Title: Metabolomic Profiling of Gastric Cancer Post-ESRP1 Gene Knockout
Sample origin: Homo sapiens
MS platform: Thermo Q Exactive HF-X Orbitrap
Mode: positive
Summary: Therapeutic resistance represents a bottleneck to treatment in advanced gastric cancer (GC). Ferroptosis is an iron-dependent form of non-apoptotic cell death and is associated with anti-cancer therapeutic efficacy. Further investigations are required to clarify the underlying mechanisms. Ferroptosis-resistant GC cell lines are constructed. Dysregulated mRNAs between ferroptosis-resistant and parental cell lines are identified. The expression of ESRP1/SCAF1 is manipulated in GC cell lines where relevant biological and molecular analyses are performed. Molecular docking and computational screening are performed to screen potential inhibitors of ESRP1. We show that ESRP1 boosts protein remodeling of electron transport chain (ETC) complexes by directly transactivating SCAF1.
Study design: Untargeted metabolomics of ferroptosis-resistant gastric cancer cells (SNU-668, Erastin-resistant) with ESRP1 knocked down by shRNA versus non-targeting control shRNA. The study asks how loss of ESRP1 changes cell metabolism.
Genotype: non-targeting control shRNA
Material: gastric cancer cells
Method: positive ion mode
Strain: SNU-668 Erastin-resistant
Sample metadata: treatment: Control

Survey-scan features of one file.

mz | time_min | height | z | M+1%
111.0204 | 5.71 | 8.1e5 | - | -
160.0372 | 5.72 | 6.4e6 | - | -
157.0582 | 5.72 | 3.8e6 | - | -
159.0864 | 5.72 | 2.4e6 | - | -
130.1590 | 5.72 | 2.4e6 | - | -
83.0362 | 5.72 | 1.7e6 | - | -
304.0781 | 5.72 | 1.5e6 | - | -
88.0220 | 5.72 | 1.2e6 | - | -
151.0422 | 5.72 | 1.1e6 | - | -
594.3646 | 5.72 | 8.0e5 | - | -
274.0171 | 5.72 | 6.4e6 | - | -
97.0012 | 5.72 | 1.1e6 | - | -
266.0160 | 5.73 | 1.9e6 | - | -
167.9935 | 5.74 | 1.8e6 | - | -
582.3536 | 5.74 | 1.4e6 | - | -
218.1206 | 5.74 | 1.0e6 | - | -
636.3867 | 5.75 | 1.5e6 | - | -
547.3313 | 5.75 | 1.4e6 | - | -
606.3674 | 5.75 | 1.1e6 | - | -
221.1381 | 5.76 | 3.1e6 | - | -
177.1121 | 5.76 | 2.6e6 | - | -
265.1641 | 5.76 | 1.8e6 | - | -
133.0859 | 5.76 | 1.7e6 | - | -
635.3835 | 5.76 | 1.6e6 | - | -
503.3049 | 5.76 | 1.4e6 | - | -
199.1250 | 5.76 | 1.3e6 | - | -
353.2161 | 5.76 | 1.3e6 | - | -
397.2424 | 5.76 | 1.0e6 | - | -
622.3774 | 5.76 | 8.1e5 | - | -
309.1901 | 5.76 | 1.5e6 | - | -
529.3204 | 5.76 | 1.1e6 | - | -
612.8778 | 5.76 | 8.4e5 | - | -
591.3582 | 5.77 | 1.6e6 | - | -
243.1511 | 5.77 | 1.4e6 | - | -
592.3572 | 5.77 | 1.1e6 | - | -
485.2945 | 5.77 | 9.6e5 | - | -
617.3734 | 5.77 | 9.4e5 | - | -
663.4067 | 5.78 | 9.2e5 | - | -
459.2786 | 5.78 | 7.9e5 | - | -
345.2375 | 5.79 | 2.6e6 | - | -
